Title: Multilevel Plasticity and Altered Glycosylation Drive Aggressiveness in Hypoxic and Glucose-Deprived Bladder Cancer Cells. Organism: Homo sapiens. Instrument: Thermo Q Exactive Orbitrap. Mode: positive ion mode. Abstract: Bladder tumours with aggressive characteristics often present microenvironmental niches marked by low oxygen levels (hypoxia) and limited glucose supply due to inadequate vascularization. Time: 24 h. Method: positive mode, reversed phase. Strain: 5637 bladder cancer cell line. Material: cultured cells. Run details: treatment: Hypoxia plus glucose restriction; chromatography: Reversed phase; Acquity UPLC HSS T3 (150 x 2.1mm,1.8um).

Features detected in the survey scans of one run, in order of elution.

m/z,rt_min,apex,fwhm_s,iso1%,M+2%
161.1324,11.64,5.0e4,11,-,-
190.1260,11.67,1.6e5,350,-,-
150.0310,11.67,5.9e4,103,-,-
550.5572,11.67,5.9e4,80,-,-
482.4050,11.67,5.9e4,35,-,-
150.0321,11.67,4.8e4,9,-,-
136.0042,11.69,2.6e5,7,-,-
175.0155,11.69,9.1e4,5,-,-
110.0604,11.69,6.4e4,114,-,-
165.0562,11.71,1.2e5,314,-,-
531.5131,11.71,6.2e4,36,-,-
150.0432,11.71,5.6e4,15,-,-
438.3789,11.71,5.6e4,20,-,-
649.5350,11.71,5.6e4,36,-,-
594.4775,11.71,5.6e4,19,-,-
137.1069,11.71,5.6e4,43,-,-
124.0760,11.71,4.8e4,16,-,-
256.2635,11.73,5.3e4,9,-,-
529.5000,11.73,4.6e4,32,-,-
617.5319,11.73,4.4e4,8,-,-
254.2113,11.76,7.7e4,5,-,-
377.2685,11.76,5.5e4,9,-,-
196.0250,11.76,4.5e4,11,-,-
174.0888,11.78,5.9e4,9,-,-
116.0709,11.78,4.9e4,46,-,-
149.0743,11.80,5.7e4,23,-,-
195.0653,11.82,6.2e4,50,-,-
190.1224,11.82,5.3e4,8,-,-
646.5575,11.82,5.3e4,27,-,-
110.0717,11.82,4.2e4,11,-,-
136.0413,11.87,9.7e4,17,-,-
621.5440,11.89,6.3e4,44,-,-
136.0372,11.91,2.3e5,12,-,-
128.0819,11.91,5.0e4,12,-,-
530.4723,11.93,5.4e4,21,-,-
171.0991,11.93,5.1e4,36,-,-
509.4914,11.93,4.6e4,5,-,-
136.0047,11.96,2.9e5,11,-,-
545.3982,11.96,9.4e4,5,-,-
440.3520,11.96,8.4e4,5,-,-
139.0611,11.96,5.6e4,223,-,-
633.5448,11.96,4.8e4,11,-,-
835.2373,11.96,4.2e4,13,-,-
256.2268,11.98,9.6e4,7,-,-
460.3935,11.98,5.0e4,9,-,-
832.5821,12.00,3.0e5,121,56,-
811.6013,12.00,1.1e5,167,-,-
692.5207,12.00,5.9e4,26,-,-
103.0951,12.00,4.9e4,28,-,-
692.5569,12.02,1.4e5,148,48,-
512.5189,12.02,5.1e4,28,-,-
835.5999,12.02,4.8e4,16,-,-
454.4407,12.02,4.5e4,11,-,-
465.4285,12.02,4.5e4,8,-,-
616.5124,12.02,4.3e4,20,-,-
123.0554,12.05,8.2e4,400,-,-
150.0434,12.05,6.1e4,23,-,-
600.5729,12.05,5.2e4,19,-,-
519.5134,12.05,4.8e4,20,-,-
174.1356,12.07,5.2e4,47,-,-
211.1691,12.07,4.5e4,12,-,-
649.5353,12.09,5.7e4,9,-,-
124.0760,12.09,4.3e4,16,-,-
792.5867,12.11,1.2e5,224,-,-
594.4774,12.14,5.2e4,15,-,-
128.0819,12.14,5.0e4,60,-,-
90.0749,12.14,4.8e4,28,-,-
85.0848,12.16,5.7e4,22,-,-
546.5030,12.18,6.2e4,22,-,-
509.4729,12.18,5.9e4,12,-,-
189.1101,12.18,4.5e4,30,-,-
149.1173,12.20,4.6e4,11,-,-
539.1625,12.23,1.1e5,27,-,-
164.1071,12.23,5.5e4,82,-,-
155.1067,12.23,4.7e4,30,-,-
136.0384,12.25,2.6e5,15,-,-
516.4262,12.25,7.3e4,12,-,-
603.5138,12.25,5.8e4,12,-,-
136.0340,12.27,9.0e4,27,-,-
578.5858,12.27,7.5e4,235,-,-
507.4756,12.27,5.8e4,16,-,-
614.5387,12.27,5.7e4,68,-,-
482.4048,12.27,5.4e4,67,-,-
793.5897,12.29,6.0e4,130,-,-
497.4900,12.29,5.7e4,88,-,-
166.0486,12.29,5.6e4,30,-,-
196.0249,12.29,4.5e4,8,-,-
580.5130,12.32,7.0e4,150,-,-
689.1972,12.32,5.5e4,16,-,-
454.4404,12.32,5.4e4,8,-,-
814.6289,12.32,5.3e4,39,-,-
124.0760,12.32,4.4e4,11,-,-
835.2362,12.34,4.3e4,12,-,-
638.3355,12.36,1.8e5,5,-,-
621.3088,12.36,1.7e5,5,-,-
582.5275,12.36,1.5e5,311,-,-
174.0919,12.36,7.9e4,125,-,-
193.1587,12.36,4.0e4,7,-,-
610.5579,12.40,1.5e5,294,-,-
634.5576,12.40,1.2e5,291,-,-
572.5427,12.40,1.2e5,299,-,-
150.0430,12.40,5.5e4,23,-,-
775.6018,12.40,5.4e4,59,-,-
121.0651,12.40,5.1e4,28,-,-
85.0848,12.40,5.0e4,16,-,-
620.5423,12.43,1.7e5,286,-,-
632.5422,12.43,1.5e5,282,40,-
744.5881,12.43,1.5e5,270,53,-
431.3519,12.43,7.5e4,19,-,-
649.5356,12.43,5.5e4,21,-,-
586.5582,12.45,1.4e5,307,-,-
622.5577,12.45,1.3e5,275,-,-
624.5731,12.45,4.4e4,11,-,-
350.3415,12.47,1.5e5,8,-,-
584.5431,12.47,1.5e5,307,-,-
794.6024,12.47,1.4e5,178,60,-
136.0341,12.47,1.2e5,13,-,-
579.4585,12.47,6.1e4,17,-,-
344.2277,12.47,5.2e4,28,-,-
646.5575,12.47,4.8e4,23,-,-
282.2216,12.47,4.5e4,8,-,-
86.0970,12.49,6.6e4,63,-,-
89.0603,12.49,5.9e4,108,-,-
514.4413,12.49,5.6e4,15,-,-
590.5853,12.49,5.2e4,114,-,-
103.0951,12.49,4.6e4,9,-,-
595.5300,12.49,4.4e4,11,-,-
756.5512,12.52,1.9e5,233,-,-
718.5362,12.52,1.4e5,143,47,-
909.2347,12.52,7.6e4,295,-,-
593.5307,12.52,7.3e4,234,-,-
177.1023,12.52,6.8e4,91,-,-
705.5839,12.52,6.3e4,79,-,-
534.5323,12.52,6.1e4,32,-,-
529.5003,12.52,5.9e4,25,-,-
512.4752,12.52,5.3e4,38,-,-
214.0156,12.52,5.1e4,16,-,-
283.1749,12.52,4.8e4,55,-,-
125.0711,12.52,4.5e4,19,-,-
121.0511,12.54,3.4e5,287,-,-
608.5428,12.54,2.0e5,280,-,-
719.5758,12.54,1.4e5,232,-,-
605.5303,12.54,6.4e4,17,-,-
621.5431,12.54,6.2e4,25,-,-
612.5730,12.54,5.4e4,57,-,-
229.1992,12.54,5.2e4,11,-,-
603.5137,12.54,5.1e4,11,-,-
90.0920,12.54,5.1e4,9,-,-
546.5320,12.54,4.6e4,9,-,-
130.1541,12.54,4.2e4,5,-,-
239.1488,12.56,2.8e5,304,-,-
554.5414,12.56,1.1e5,287,-,-
150.0474,12.56,8.7e4,19,-,-
130.1672,12.56,8.2e4,20,-,-
256.1753,12.56,7.5e4,262,-,-
534.4579,12.56,6.0e4,13,-,-
139.0746,12.56,5.7e4,203,-,-
530.4720,12.56,5.3e4,25,-,-
242.2840,12.56,5.2e4,43,-,-
436.3417,12.58,9.3e4,5,-,-
261.1484,12.60,1.8e5,7,-,-
464.3733,12.60,1.5e5,5,-,-
804.5486,12.60,1.2e5,8,-,-
397.2919,12.60,1.1e5,5,-,-
134.0603,12.60,9.1e4,35,-,-
720.5849,12.60,6.9e4,255,-,-
139.9876,12.60,6.0e4,57,-,-
130.1195,12.60,5.7e4,78,-,-
768.5497,12.60,5.7e4,8,-,-
509.4911,12.60,5.2e4,48,-,-
567.4576,12.63,5.8e4,11,-,-
76.0221,12.63,5.6e4,46,-,-
425.3046,12.67,1.0e5,11,-,-
130.1508,12.67,9.1e4,139,-,-
130.1642,12.67,5.6e4,56,-,-
133.1014,12.67,5.5e4,12,-,-
388.3418,12.69,2.1e5,8,-,-
393.2976,12.69,1.3e5,5,-,-
591.5140,12.69,5.9e4,147,-,-
245.1357,12.69,5.3e4,15,-,-
174.1409,12.72,7.1e4,142,-,-
150.0432,12.72,6.7e4,33,-,-
560.5476,12.72,5.6e4,56,-,-
242.2841,12.72,5.2e4,12,-,-
170.1539,12.72,5.1e4,23,-,-
509.4732,12.72,4.5e4,8,-,-
750.5403,12.72,4.2e4,17,-,-
759.2197,12.74,4.6e4,23,-,-
718.5724,12.76,2.9e5,227,-,-
136.0085,12.76,9.5e4,33,-,-
500.4252,12.76,5.9e4,67,-,-
151.1119,12.76,4.8e4,27,-,-
114.1110,12.78,1.2e5,318,-,-
130.1641,12.78,6.9e4,56,-,-
117.0954,12.78,6.2e4,68,-,-
214.1260,12.78,6.0e4,115,-,-
130.1987,12.78,5.8e4,107,-,-
174.1357,12.78,5.4e4,16,-,-
103.0951,12.78,4.7e4,19,-,-
136.0052,12.80,2.1e5,28,-,-
